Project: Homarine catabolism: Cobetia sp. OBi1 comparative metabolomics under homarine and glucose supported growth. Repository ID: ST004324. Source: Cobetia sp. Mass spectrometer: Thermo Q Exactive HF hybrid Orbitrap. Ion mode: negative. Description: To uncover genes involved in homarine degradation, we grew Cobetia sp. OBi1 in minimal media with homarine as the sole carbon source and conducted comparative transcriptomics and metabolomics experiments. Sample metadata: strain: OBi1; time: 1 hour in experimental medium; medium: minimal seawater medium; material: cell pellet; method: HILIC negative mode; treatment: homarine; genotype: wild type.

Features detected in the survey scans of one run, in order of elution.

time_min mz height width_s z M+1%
6.64 146.071 8.0e4 4 - -
6.64 90.009 7.6e4 12 - -
6.64 121.040 7.5e4 6 - -
6.64 149.046 6.9e4 8 - -
6.64 162.078 5.7e4 6 - -
6.64 187.062 5.5e4 6 - -
6.64 239.106 3.2e4 12 - -
6.66 117.928 6.8e4 85 - -
6.68 98.955 5.0e4 5 - -
6.68 94.962 4.5e4 29 - -
6.68 79.956 4.1e4 33 - -
6.71 61.001 1.9e5 13 - -
6.72 130.086 2.3e5 47 - -
6.72 105.935 9.8e4 86 - -
6.76 226.083 3.3e4 18 - -
6.77 65.013 2.7e5 4 - -
6.77 76.987 1.6e5 7 - -
6.77 131.035 7.9e4 8 - -
6.77 177.077 5.0e4 4 - -
6.79 61.017 1.1e5 7 - -
6.79 215.033 3.6e4 13 - -
6.79 348.870 3.0e4 5 - -
6.81 210.059 2.1e5 18 - -
6.81 95.983 6.3e4 54 - -
6.81 120.030 3.2e4 18 - -
6.81 120.044 2.9e4 9 - -
6.81 293.891 2.8e4 7 - -
6.82 93.019 6.0e4 6 - -
6.82 366.035 4.3e4 49 - -
6.84 61.027 6.0e4 11 - -
6.84 68.024 5.3e4 14 - -
6.84 129.001 2.9e4 5 - -
6.86 102.055 1.6e5 22 - -
6.86 195.939 3.5e4 18 - -
6.87 134.972 5.2e4 53 - -
6.89 214.080 1.7e5 63 - -
6.89 61.115 1.3e5 10 - -
6.89 300.963 7.9e4 32 - -
6.91 133.051 9.5e4 7 - -
6.91 131.035 9.4e4 4 - -
6.91 163.062 9.3e4 7 - -
6.91 122.035 6.9e4 6 - -
6.91 93.020 4.7e4 10 - -
6.91 110.043 2.9e4 9 - -
6.92 145.051 1.9e5 6 - -
6.92 76.987 1.8e5 6 - -
6.92 136.051 1.7e5 5 - -
6.92 121.051 1.3e5 6 - -
6.92 292.892 1.2e5 56 - -
6.92 66.008 1.1e5 5 - -
6.92 147.067 7.5e4 5 - -
6.92 69.008 6.8e4 7 - -
6.92 177.077 6.2e4 7 - -
6.92 67.029 6.1e4 38 - -
6.92 84.019 5.9e4 6 - -
6.92 189.077 5.7e4 6 - -
6.92 108.019 5.6e4 12 - -
6.92 174.961 5.2e4 62 - -
6.92 134.071 5.0e4 9 - -
6.92 144.056 3.2e4 6 - -
6.92 198.078 2.9e4 6 - -
6.92 187.061 2.9e4 7 - -
6.94 165.018 1.1e5 63 - -
6.94 157.011 5.0e4 56 - -
6.94 378.941 3.9e4 37 - -
6.94 176.928 3.1e4 76 - -
6.96 310.902 2.4e5 41 1 26
6.96 94.962 5.1e4 8 - -
6.97 96.984 2.0e5 459 - -
6.97 148.043 9.7e4 21 - -
6.97 61.036 5.6e4 35 - -
6.97 125.994 2.9e4 34 - -
6.99 194.939 2.1e5 58 - -
6.99 195.905 5.1e4 48 - -
6.99 61.027 4.7e4 20 - -
6.99 243.018 3.2e4 27 - -
6.99 99.925 2.9e4 26 - -
7.00 313.931 1.0e5 35 - -
7.00 143.034 5.9e4 64 - -
7.00 212.132 5.7e4 63 - -
7.00 61.004 3.8e4 15 - -
7.00 370.869 3.7e4 58 - -
7.02 115.033 1.3e5 17 - -
7.02 113.023 9.2e4 125 - -
7.02 281.249 3.2e4 16 - -
7.04 234.932 4.8e4 35 - -
7.04 109.941 3.9e4 34 - -
7.04 325.028 3.7e4 22 - -
7.04 286.912 3.4e4 55 - -
7.06 102.055 2.1e5 100 - -
7.06 127.896 3.7e4 31 - -
7.09 95.975 1.3e5 29 - -
7.10 135.944 2.7e5 83 - -
7.10 208.934 8.1e4 58 - -
7.10 309.083 7.8e4 20 - -
7.10 346.872 3.0e4 56 - -
7.10 348.870 2.8e4 23 - -
7.12 90.009 5.1e4 10 - -
7.12 108.019 3.5e4 14 - -
7.12 236.953 3.1e4 24 - -
7.14 235.953 2.3e5 72 - -
7.14 123.901 1.9e5 101 - -
7.14 188.092 5.7e4 37 - -
7.15 156.943 6.8e4 32 - -
7.15 233.924 6.1e4 40 - -
7.15 135.067 2.8e4 18 - -
7.17 131.083 2.4e5 20 1 8
7.17 170.996 6.1e4 73 - -
7.19 174.954 2.1e5 70 - -
7.19 125.899 7.3e4 80 - -
7.19 332.884 5.0e4 32 - -
7.19 234.921 4.3e4 38 - -
7.19 312.899 3.8e4 44 - -
7.20 168.049 7.7e4 140 - -
7.20 242.052 7.1e4 36 - -
7.20 215.033 4.0e4 15 - -
7.20 210.931 3.7e4 34 - -
7.20 127.050 3.3e4 12 - -
7.22 121.051 1.1e5 7 - -
7.22 122.035 6.7e4 6 - -
7.22 189.077 6.0e4 20 - -
7.22 560.876 4.7e4 42 - -
7.23 130.040 1.5e5 4 - -
7.23 171.067 1.4e5 7 - -
7.23 133.051 1.3e5 5 - -
7.23 131.035 1.3e5 5 - -
7.23 157.051 1.1e5 5 - -
7.23 163.062 9.7e4 12 - -
7.23 118.040 9.2e4 14 - -
7.23 147.067 9.1e4 8 - -
7.23 155.946 8.9e4 45 - -
7.23 186.078 8.9e4 6 - -
7.23 144.056 7.4e4 6 - -
7.23 175.062 7.4e4 4 - -
7.23 146.071 4.9e4 14 - -
7.23 183.067 4.3e4 4 - -
7.23 184.062 4.1e4 10 - -
7.23 206.046 3.6e4 62 - -
7.27 194.905 2.6e5 72 - -
7.27 179.056 7.0e4 11 - -
7.27 272.883 4.7e4 54 - -
7.28 101.023 1.4e5 159 - -
7.30 178.996 7.5e4 16 - -
7.33 61.001 2.3e5 7 - -
7.33 164.034 6.0e4 70 - -
7.33 88.987 4.1e4 27 - -
7.35 92.024 2.8e5 7 - -
7.35 76.987 1.9e5 5 - -
7.35 121.051 1.5e5 16 - -
7.35 163.062 1.4e5 6 - -
7.35 107.024 1.1e5 7 - -
7.35 66.009 1.0e5 8 - -
7.35 131.035 9.6e4 6 - -
7.35 69.008 8.3e4 6 - -
7.35 138.066 8.0e4 9 - -
7.35 177.077 7.9e4 6 - -
7.35 198.078 6.1e4 14 - -
7.35 84.019 4.8e4 7 - -
7.35 240.997 4.1e4 17 - -
7.35 110.043 3.7e4 21 - -
7.35 119.060 3.6e4 8 - -
7.35 190.073 3.4e4 27 - -
7.38 167.057 8.8e4 130 - -
7.38 110.024 3.7e4 26 - -
7.38 120.030 3.0e4 12 - -
7.39 408.839 5.8e4 11 - -
7.39 116.034 2.9e4 20 - -
7.41 410.837 5.9e4 8 - -
7.41 93.020 4.5e4 16 - -
7.41 274.866 4.1e4 12 - -
7.41 276.864 3.2e4 10 - -
7.42 137.940 1.3e5 87 - -
7.46 331.861 6.2e4 16 - -
7.46 103.014 3.5e4 16 - -
7.46 259.986 3.2e4 7 - -
7.46 139.937 2.8e4 10 - -
7.47 61.036 5.1e4 22 - -
7.49 122.084 7.7e4 18 - -
7.49 101.034 3.1e4 28 - -
7.49 143.070 3.1e4 19 - -
7.50 203.082 2.1e5 23 - -
7.50 184.085 1.4e5 16 - -
7.50 206.101 5.4e4 17 - -
7.52 61.017 1.4e5 11 - -
7.52 171.067 1.1e5 10 - -
7.52 159.067 1.0e5 11 - -
7.52 150.066 9.7e4 10 - -
7.52 146.071 5.5e4 8 - -
7.52 94.996 4.9e4 84 - -
7.52 258.782 4.1e4 15 - -
7.52 198.799 3.7e4 37 - -
7.52 135.055 3.4e4 5 - -
7.52 117.091 2.9e4 5 - -
7.52 133.040 2.8e4 7 - -
7.54 145.051 2.2e5 6 - -
7.54 120.056 1.7e5 10 - -
7.54 131.035 1.4e5 4 - -
7.54 105.045 1.3e5 5 - -
7.54 118.040 1.3e5 6 - -
7.54 157.051 1.3e5 6 - -
